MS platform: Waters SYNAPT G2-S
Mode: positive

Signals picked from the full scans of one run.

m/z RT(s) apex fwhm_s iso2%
174.0382 72 1.2e3 21 -
719.0842 72 1.2e3 17 -
341.9673 72 1.1e3 17 -
414.0139 72 1.1e3 17 -
508.0006 72 8.1e2 26 -
404.1738 76 9.8e3 17 -
393.0942 76 7.0e3 24 -
198.9680 76 4.8e3 17 -
234.9972 76 3.8e3 29 -
146.0603 76 2.7e3 17 -
524.0560 76 2.5e3 50 -
180.0993 76 2.5e3 33 -
582.0581 76 2.5e3 29 -
542.0657 76 2.4e3 38 -
393.0161 76 2.1e3 29 -
241.0794 76 2.0e3 26 -
120.0195 76 1.7e3 17 -
424.1793 76 1.5e3 29 -
150.0570 76 1.4e3 29 -
126.0917 76 1.4e3 21 -
120.0394 76 9.7e2 17 -
211.1053 76 8.2e2 22 -
147.0443 81 8.9e3 29 -
123.0440 81 8.5e3 21 -
428.0348 81 7.0e3 46 -
294.0994 81 4.9e3 24 -
557.1421 81 4.6e3 34 16
179.0674 81 4.2e3 24 -
276.0888 81 4.2e3 24 -
605.0088 81 1.7e3 34 -
181.0092 81 1.2e3 17 -
515.1432 81 1.0e3 17 -
191.0028 81 8.5e2 21 -
111.0389 81 6.5e2 17 -
165.0545 84 8.3e3 24 -
442.9634 84 4.7e3 41 -
118.0654 84 3.8e3 24 -
182.0808 84 3.7e3 29 -
406.1436 84 3.6e3 26 -
646.0360 84 3.4e3 38 -
